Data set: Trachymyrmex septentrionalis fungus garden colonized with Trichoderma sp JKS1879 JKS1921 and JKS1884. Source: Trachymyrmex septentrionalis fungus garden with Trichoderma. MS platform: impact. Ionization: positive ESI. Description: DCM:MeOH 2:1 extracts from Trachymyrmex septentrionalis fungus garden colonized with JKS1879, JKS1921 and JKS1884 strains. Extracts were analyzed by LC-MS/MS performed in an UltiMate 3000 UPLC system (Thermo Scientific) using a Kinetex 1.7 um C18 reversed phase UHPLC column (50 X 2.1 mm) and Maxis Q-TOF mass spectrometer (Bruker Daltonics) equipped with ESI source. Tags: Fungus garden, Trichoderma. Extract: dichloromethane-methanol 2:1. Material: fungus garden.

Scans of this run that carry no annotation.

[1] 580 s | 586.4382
362.1868 (23), 418.2498 (48), 419.2538 (17), 474.3124 (100), 475.3170 (30), 476.3191 (8), 530.3741 (33), 531.3799 (12), 586.4388 (7)

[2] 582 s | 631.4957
324.3557 (5), 326.3752 (9), 327.3976 (5), 362.1909 (5), 418.2426 (16), 474.3101 (100), 475.2179 (5), 475.3111 (41), 476.3248 (8), 530.3748 (63), 531.3757 (33), 532.3779 (5), 586.4362 (39), 587.4366 (14), 589.4417 (5), 629.4155 (5), 629.5464 (6)

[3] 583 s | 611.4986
116.0748 (23), 128.0738 (48), 130.0898 (28), 146.0843 (6), 156.0667 (46), 227.1408 (12), 241.1541 (38), 242.1524 (4), 259.1785 (5), 282.3138 (5), 287.1607 (91), 288.1616 (19), 296.3292 (12), 297.3348 (6), 352.3930 (15), 363.3632 (4), 438.4275 (8), 452.4103 (15), 607.6509 (4), 608.4173 (11), 608.6656 (100), 609.4374 (8), 609.6702 (62), 611.4925 (10)

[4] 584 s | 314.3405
97.1074 (7), 100.1186 (7), 102.0922 (5), 142.1627 (8), 156.1842 (5), 170.1739 (5), 184.2041 (8), 185.2086 (6), 212.1977 (6), 219.1454 (5), 226.2536 (24), 240.2695 (7), 254.2858 (13), 255.2907 (8), 258.2787 (6), 268.2978 (13), 282.3134 (100), 283.2845 (5), 283.3195 (24), 284.3280 (7), 312.3281 (7), 312.3529 (13), 314.3362 (15)

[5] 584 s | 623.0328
282.2783 (5), 287.9496 (5), 289.9344 (5), 290.9260 (6), 300.2859 (5), 300.3208 (9), 329.9537 (5), 331.9554 (10), 333.9401 (4), 340.3900 (4), 351.9613 (7), 393.9716 (25), 413.9846 (14), 415.9734 (12), 416.9577 (6), 455.9873 (21), 457.9781 (9), 475.9950 (21), 477.9907 (33), 478.9741 (5), 540.0062 (67), 541.0126 (13), 558.0170 (20), 559.0214 (5), 620.7034 (100), 623.0327 (72)

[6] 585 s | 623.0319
125.9934 (5), 287.9461 (6), 289.9433 (8), 300.2936 (5), 300.3276 (7), 331.9544 (13), 351.9598 (5), 393.9673 (15), 413.9725 (7), 415.9742 (11), 455.9865 (12), 475.9896 (11), 477.9883 (25), 540.0068 (59), 541.0108 (8), 558.0187 (15), 620.7072 (100), 623.0325 (62)

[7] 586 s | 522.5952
97.1079 (2), 110.0761 (2), 137.1298 (2), 143.1732 (2), 239.2398 (4), 244.2587 (4), 267.2734 (4), 268.3031 (10), 269.2913 (2), 270.3149 (4), 272.2977 (3), 282.3108 (3), 284.2978 (4), 285.3021 (2), 296.2381 (2), 296.3300 (9), 321.9837 (2), 324.3738 (2), 328.3627 (5), 329.3668 (2), 340.3522 (2), 352.3572 (2), 352.3977 (2), 356.3864 (4), 506.5565 (4), 520.4803 (3), 520.5721 (5), 522.5949 (100)

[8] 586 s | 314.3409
198.2244 (4), 226.2463 (4), 227.2543 (6), 254.2887 (7), 282.3142 (100), 283.3159 (14), 314.3424 (13)

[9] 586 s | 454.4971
282.3145 (6), 300.3250 (100), 301.3258 (18), 452.5168 (90)

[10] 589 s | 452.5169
200.2355 (4), 284.3345 (2), 299.3116 (2), 300.3246 (45), 301.3247 (7), 452.5180 (100)

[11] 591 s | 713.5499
241.0719 (8), 297.1303 (4), 433.3065 (100), 434.3085 (39), 435.3139 (6), 713.5460 (34)

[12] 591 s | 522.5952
110.0739 (2), 147.0846 (2), 175.0355 (4), 231.1501 (2), 239.2330 (3), 256.2974 (3), 267.2433 (3), 267.2726 (3), 268.2636 (2), 268.3005 (3), 269.2733 (2), 270.3114 (4), 271.3261 (3), 272.2921 (5), 282.3155 (5), 284.3540 (2), 285.3072 (2), 296.3285 (6), 298.3432 (3), 300.3150 (2), 310.3434 (3), 328.3561 (9), 356.3934 (3), 370.4081 (4), 506.5681 (2), 519.2597 (2), 520.5744 (7), 522.5951 (100)

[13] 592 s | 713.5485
169.0493 (6), 221.0451 (6), 241.0695 (10), 433.3053 (100), 434.3100 (33), 435.3133 (6), 713.5493 (27)

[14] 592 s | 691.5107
95.0936 (2), 119.0923 (3), 222.1033 (2), 251.1268 (2), 255.1178 (2), 265.1934 (2), 266.1824 (2), 308.1574 (2), 344.8514 (3), 353.1111 (3), 354.3685 (2), 377.3256 (2), 412.1996 (2), 431.3180 (2), 466.2537 (4), 467.2574 (10), 528.4272 (4), 551.3481 (2), 577.3712 (9), 578.3212 (2), 578.3869 (5), 579.3789 (21), 580.3893 (4), 581.4000 (2), 629.5391 (3), 635.4440 (2), 689.4927 (22), 691.5118 (100)

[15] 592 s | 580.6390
113.0986 (4), 210.1131 (4), 239.2272 (4), 268.2978 (5), 270.3140 (10), 271.3218 (4), 282.3177 (5), 284.3289 (5), 296.3302 (13), 300.3270 (37), 324.3625 (15), 338.3757 (12), 352.3973 (8), 353.4003 (5), 562.5812 (5), 577.6559 (4), 578.6552 (100), 580.6386 (69)

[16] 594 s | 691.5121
107.0911 (4), 125.1382 (3), 130.0876 (3), 159.0809 (3), 175.1072 (3), 253.1902 (4), 275.1980 (3), 409.2747 (3), 423.2624 (3), 465.2441 (7), 466.3225 (3), 467.2559 (7), 577.3076 (4), 577.3625 (16), 578.3782 (9), 579.3763 (18), 580.3846 (10), 591.3769 (6), 633.3713 (4), 688.4615 (3), 689.3743 (4), 689.4993 (43), 691.5129 (100)

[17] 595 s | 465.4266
138.0692 (4), 168.1773 (3), 183.0565 (3), 214.2530 (4), 254.2921 (3), 267.2657 (3), 296.1598 (3), 296.3310 (4), 297.3636 (3), 299.3217 (3), 325.3800 (3), 356.3934 (4), 422.4461 (3), 463.2792 (4), 465.4255 (100)

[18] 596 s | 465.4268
123.0478 (3), 139.1268 (2), 155.1054 (2), 158.1970 (3), 163.0842 (2), 167.1407 (2), 212.2384 (2), 311.3506 (2), 362.3773 (2), 380.3723 (2), 462.4366 (2), 465.4266 (100)

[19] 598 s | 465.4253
109.1111 (2), 121.0998 (2), 177.1154 (2), 183.1833 (2), 186.2271 (2), 187.1136 (2), 212.2232 (2), 226.2679 (2), 254.2898 (2), 256.2961 (2), 285.3072 (2), 300.3328 (2), 320.2769 (2), 326.3785 (2), 334.1243 (2), 338.3853 (5), 340.3827 (3), 465.4253 (100)

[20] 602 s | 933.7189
147.1193 (10), 317.2041 (18), 335.2240 (23), 336.2180 (10), 486.3525 (14), 566.3679 (10), 599.5097 (15), 613.4752 (16), 621.4913 (14), 635.4614 (14), 653.4876 (21), 680.4858 (23), 681.5215 (11), 693.5085 (25), 764.6090 (28), 765.5854 (18), 782.5954 (11), 803.6227 (10), 804.6216 (23), 805.6061 (11), 845.6312 (100), 846.6463 (34), 847.6364 (15), 915.6949 (22), 915.7321 (18), 916.7125 (26), 917.7158 (25), 933.7174 (72)

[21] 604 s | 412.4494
114.1337 (4), 146.1595 (4), 156.1780 (5), 157.1238 (4), 158.1862 (7), 184.2069 (9), 212.2416 (4), 226.2530 (9), 268.2974 (5), 282.3146 (80), 283.3163 (15), 284.3292 (48), 285.3310 (8), 298.2987 (6), 300.3241 (100), 301.3318 (24), 310.3389 (11), 311.3410 (4), 312.3603 (14), 313.3681 (6), 324.3614 (4), 328.3502 (12), 394.4375 (14), 395.4412 (6), 410.4680 (94), 412.4506 (19)

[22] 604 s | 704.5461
176.1099 (12), 190.1241 (53), 191.1337 (16), 240.1381 (10), 244.1324 (13), 245.1169 (42), 246.1207 (14), 263.1253 (14), 276.1575 (29), 286.1448 (88), 287.1446 (9), 304.1523 (68), 305.1584 (26), 322.1636 (67), 323.1648 (21), 332.1526 (9), 350.1574 (100), 351.1653 (27), 368.1654 (8), 416.2852 (9), 434.2916 (54), 435.2935 (14), 462.2869 (41), 463.2915 (17), 480.2908 (16), 495.2624 (12), 551.3176 (15), 704.5450 (21)

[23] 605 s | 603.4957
107.0563 (4), 153.1076 (3), 180.1141 (3), 197.1973 (3), 203.0362 (3), 203.0595 (3), 217.1371 (5), 267.2652 (4), 312.3640 (2), 323.3336 (3), 340.3981 (3), 417.3784 (2), 435.3039 (4), 600.5088 (4), 601.4716 (4), 601.5267 (4), 603.4952 (100)

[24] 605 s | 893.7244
105.0743 (4), 119.0936 (4), 163.1498 (6), 175.1487 (3), 192.1372 (3), 259.2485 (4), 263.2332 (5), 306.2449 (4), 319.2273 (7), 320.2235 (8), 321.2009 (5), 337.2867 (4), 379.2138 (4), 455.2674 (4), 506.3612 (4), 576.5231 (4), 579.7953 (4), 597.4937 (5), 599.5023 (4), 600.5037 (5), 613.4871 (7), 614.4822 (8), 637.4755 (17), 638.4856 (7), 768.6398 (4), 875.7059 (4), 891.6947 (4), 893.7179 (100)

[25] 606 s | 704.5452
188.1085 (12), 190.1216 (32), 217.1227 (12), 227.1070 (11), 245.1206 (28), 246.1164 (13), 263.1307 (7), 276.1629 (20), 281.1392 (11), 286.1439 (60), 287.1445 (16), 304.1548 (60), 305.1560 (11), 306.1588 (7), 322.1646 (100), 323.1684 (19), 332.1446 (9), 350.1541 (47), 351.1644 (8), 388.2853 (10), 434.2894 (22), 435.2943 (7), 462.2771 (32), 463.2905 (13), 495.2700 (7), 551.3264 (9), 574.4075 (10), 592.4149 (17)

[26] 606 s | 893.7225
96.1043 (6), 133.1020 (5), 166.1660 (6), 177.1652 (4), 179.1541 (6), 206.1503 (8), 255.2141 (5), 261.2093 (6), 263.2348 (6), 299.1750 (5), 319.2232 (23), 320.2249 (6), 337.2676 (6), 425.2103 (5), 471.4237 (5), 531.3612 (5), 559.4365 (6), 575.5060 (8), 597.4769 (8), 613.4863 (13), 614.4650 (6), 614.4902 (7), 637.4790 (8), 638.4970 (10), 638.5367 (5), 718.5757 (6), 783.5940 (5), 893.7230 (100)

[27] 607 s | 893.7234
160.1284 (4), 161.1358 (5), 169.1399 (4), 189.1347 (5), 227.1725 (4), 264.2408 (7), 319.2287 (17), 319.2653 (4), 320.2277 (11), 357.2700 (4), 487.3859 (5), 502.3827 (5), 575.4872 (6), 577.4969 (6), 597.4805 (7), 598.4857 (8), 613.4696 (10), 614.4931 (4), 637.4821 (8), 638.4732 (6), 644.4887 (4), 767.5284 (4), 805.5004 (4), 843.6808 (4), 879.6747 (4), 891.6826 (10), 891.7357 (4), 893.7233 (100)

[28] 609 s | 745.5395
159.1178 (4), 163.1525 (5), 172.0889 (4), 184.0702 (7), 189.1192 (4), 206.2053 (5), 233.1252 (5), 269.1810 (5), 301.1385 (8), 327.3349 (5), 335.2238 (12), 378.3301 (8), 380.3320 (6), 433.3043 (100), 434.3082 (20), 435.3216 (10), 451.3040 (5), 491.3628 (6), 492.3163 (28), 493.3262 (11), 505.3278 (16), 531.3145 (5), 544.3441 (5), 617.4378 (6), 618.4924 (6), 657.4462 (25), 658.4476 (12), 658.5121 (6)

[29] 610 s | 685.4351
497.2722 (1), 685.4343 (100)

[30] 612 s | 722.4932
439.2030 (19), 495.2641 (75), 496.2665 (21), 551.3268 (76), 552.3307 (28), 553.3397 (4), 607.3885 (55), 608.3914 (23), 663.4515 (25), 664.4567 (12), 685.4341 (100), 686.4399 (5)

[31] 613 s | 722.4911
439.2015 (22), 495.2648 (85), 496.2688 (32), 497.2723 (4), 551.3276 (90), 552.3296 (30), 553.3415 (7), 607.3893 (59), 608.3938 (23), 609.3962 (5), 663.4531 (25), 664.4590 (12), 685.4367 (100), 686.4422 (4)

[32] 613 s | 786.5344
122.1011 (4), 123.0953 (9), 124.0904 (100), 125.0876 (17), 439.2035 (5), 495.2627 (24), 496.2719 (11), 551.3279 (30), 552.3309 (10), 607.3961 (20), 608.3954 (8), 663.4522 (12), 664.4559 (5)

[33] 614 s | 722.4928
439.2010 (19), 440.2029 (4), 495.2644 (82), 496.2679 (26), 497.2711 (5), 551.3265 (76), 552.3305 (29), 553.3358 (6), 607.3905 (56), 608.3926 (24), 609.3982 (6), 663.4531 (27), 664.4578 (11), 685.4347 (100), 686.4442 (5)

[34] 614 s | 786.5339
122.0993 (5), 123.0970 (8), 124.0909 (100), 125.0889 (14), 439.1977 (4), 495.2657 (21), 496.2687 (7), 551.3272 (21), 552.3306 (8), 607.3894 (18), 608.3984 (7), 663.4558 (12), 664.4590 (6)

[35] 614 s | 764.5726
98.0765 (5), 101.0770 (51), 102.1329 (100), 103.1365 (13)

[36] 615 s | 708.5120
439.2019 (16), 495.2642 (91), 496.2671 (25), 497.2713 (4), 551.3269 (100), 552.3298 (34), 553.3345 (7), 607.3904 (83), 608.3928 (33), 609.3969 (7), 663.4527 (49), 664.4563 (20), 665.4625 (5)

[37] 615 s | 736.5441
95.0760 (7), 97.0740 (10), 144.1096 (9), 151.1189 (7), 200.1308 (19), 236.1200 (7), 236.1523 (53), 237.1528 (14), 259.2386 (8), 277.2173 (6), 453.3400 (7), 456.3702 (12), 457.3786 (8), 474.3774 (100), 475.3792 (47), 480.3653 (8), 481.3748 (8), 482.4009 (7), 495.2612 (10), 496.2745 (6), 498.3826 (19), 499.3894 (12), 500.3972 (13), 551.3292 (25), 552.3138 (7), 664.4599 (6), 734.5684 (12), 734.6202 (11)

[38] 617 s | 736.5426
100.0877 (4), 103.1390 (6), 123.1182 (4), 144.1070 (5), 162.1201 (8), 236.1489 (58), 313.2746 (5), 456.3114 (5), 456.3703 (20), 457.3682 (4), 474.3789 (100), 475.3061 (5), 475.3317 (6), 475.3826 (34), 480.3762 (8), 495.2675 (9), 498.3784 (24), 499.3814 (11), 500.3959 (10), 551.3271 (8), 607.3658 (6), 664.4315 (5), 734.5886 (24)

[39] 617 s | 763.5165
97.0796 (6), 98.0755 (10), 101.0764 (100), 102.0768 (8), 102.1330 (73), 103.1355 (4), 236.1500 (10), 498.3710 (11), 499.3899 (5), 500.3958 (6), 502.3957 (4), 760.6180 (11), 761.6137 (8)

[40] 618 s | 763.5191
97.0794 (4), 98.0769 (17), 100.1210 (8), 101.0757 (98), 102.0819 (5), 102.1334 (100), 103.1353 (19), 133.1043 (5), 164.0074 (6), 179.1469 (4), 184.0777 (7), 236.1518 (25), 255.2345 (4), 290.0982 (5), 451.3274 (4), 480.3634 (12), 481.3595 (9), 484.4020 (8), 495.2579 (11), 498.3781 (35), 499.3886 (19), 502.4130 (14), 607.4047 (5), 640.4762 (4), 664.3193 (5), 760.5225 (6), 760.6050 (26), 761.6256 (17)

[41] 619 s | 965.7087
195.0595 (13), 207.1013 (31), 375.2108 (12), 525.3564 (34), 526.3556 (17), 557.3373 (17), 597.3710 (17), 653.4634 (13), 669.4584 (28), 685.4574 (34), 686.4742 (19), 697.4515 (14), 707.4837 (20), 707.5219 (14), 708.4873 (47), 709.4953 (37), 725.4998 (100), 726.5042 (59), 737.4892 (18), 749.4900 (58), 750.4925 (32), 819.5701 (28), 820.5931 (15), 837.5889 (60), 838.5862 (59), 839.6058 (18), 877.6171 (25), 965.7020 (18)

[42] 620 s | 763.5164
101.0760 (56), 102.1320 (100), 103.1359 (7), 119.0928 (7), 181.0805 (5), 184.0730 (9), 236.1500 (11), 237.1554 (5), 245.1961 (4), 297.2875 (4), 313.2737 (5), 321.2070 (4), 341.3085 (4), 480.3644 (4), 481.3677 (4), 498.3797 (28), 499.3781 (16), 500.3907 (10), 502.4027 (9), 673.5267 (6), 760.6182 (25), 761.6091 (21)

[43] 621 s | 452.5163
123.0381 (2), 142.1637 (1), 158.1582 (2), 187.0382 (1), 200.2375 (3), 256.3006 (3), 282.3172 (6), 283.3164 (1), 284.3307 (5), 285.3374 (1), 294.3195 (2), 300.3297 (17), 323.3273 (2), 327.3433 (1), 328.3564 (2), 338.3697 (2), 352.3490 (2), 422.5201 (2), 452.5164 (100)

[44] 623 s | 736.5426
144.1065 (11), 236.1497 (38), 237.1531 (5), 456.3638 (22), 474.3764 (100), 475.3832 (22), 476.3879 (4), 480.3695 (10), 481.3657 (6), 498.3778 (29), 499.3723 (9), 500.3943 (15), 501.4037 (4), 733.5596 (4), 734.5927 (8)

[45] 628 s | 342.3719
100.1145 (4), 114.1302 (5), 128.1454 (6), 146.1552 (4), 170.1962 (6), 198.2230 (5), 212.2421 (8), 254.2838 (100), 255.2884 (15), 256.2988 (7), 263.1673 (5), 272.2954 (44), 273.3141 (5), 282.3119 (23), 283.3176 (10), 310.3480 (7), 340.3922 (88), 342.3752 (24)

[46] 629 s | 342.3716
128.1475 (5), 142.1603 (6), 155.0696 (4), 170.2019 (5), 216.1481 (4), 240.2645 (6), 254.2859 (77), 255.2525 (4), 255.2879 (17), 256.3037 (5), 272.2593 (6), 272.2970 (56), 273.2956 (6), 282.3123 (8), 310.3444 (21), 340.3923 (100), 342.3680 (17)

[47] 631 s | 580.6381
239.2370 (5), 256.3045 (4), 267.2642 (4), 268.2720 (5), 268.3027 (8), 272.2942 (5), 282.2791 (12), 282.3190 (6), 284.3454 (7), 295.2983 (4), 296.3302 (13), 300.3245 (56), 301.3284 (12), 324.3265 (5), 324.3613 (21), 328.3546 (5), 352.3929 (6), 356.3701 (4), 562.6226 (7), 578.6467 (100), 580.6378 (82)

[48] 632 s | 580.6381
239.2295 (4), 254.2861 (5), 268.2991 (19), 269.3095 (4), 270.3214 (6), 281.2938 (9), 282.2778 (17), 282.3156 (8), 295.2958 (7), 296.3264 (18), 297.3274 (4), 298.3305 (5), 299.3043 (6), 300.3250 (39), 301.3258 (11), 324.3207 (6), 324.3590 (21), 325.3579 (4), 326.3752 (7), 342.3104 (4), 352.3921 (11), 562.6354 (8), 563.6211 (5), 577.6315 (5), 578.6267 (100), 580.6357 (82)

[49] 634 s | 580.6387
267.2691 (5), 268.2954 (7), 270.3101 (6), 282.2789 (10), 296.3251 (7), 297.3394 (5), 300.3257 (31), 301.3363 (12), 323.3295 (5), 324.3564 (18), 325.3664 (6), 338.3774 (5), 352.3958 (6), 353.4002 (4), 356.3856 (6), 411.2984 (6), 562.6195 (5), 563.6221 (5), 578.6450 (100), 580.6400 (82)

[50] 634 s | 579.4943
239.2399 (1), 254.2934 (1), 256.3136 (1), 267.2710 (2), 268.3052 (3), 270.2821 (1), 270.3183 (3), 282.2805 (3), 282.3133 (2), 284.3254 (2), 295.2988 (4), 296.2949 (1), 296.3298 (5), 297.3335 (2), 300.3274 (16), 301.3263 (2), 323.3295 (2), 324.3193 (1), 324.3646 (4), 325.3732 (1), 326.3640 (1), 328.3600 (1), 352.3883 (2), 562.6144 (2), 563.6218 (1), 576.6351 (3), 577.6398 (2), 579.4940 (100)

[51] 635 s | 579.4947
123.1203 (1), 267.2754 (1), 268.2957 (2), 269.3054 (1), 270.3098 (1), 282.2649 (1), 282.3268 (1), 284.3333 (2), 295.2982 (1), 296.3333 (7), 297.3319 (2), 300.3258 (11), 301.3268 (3), 310.3127 (1), 324.3202 (1), 324.3593 (5), 325.3557 (1), 326.3649 (2), 340.3867 (1), 352.3947 (2), 353.3964 (1), 411.3336 (1), 562.5894 (1), 562.6290 (3), 563.6078 (1), 576.6418 (5), 577.6368 (2), 579.4957 (100)
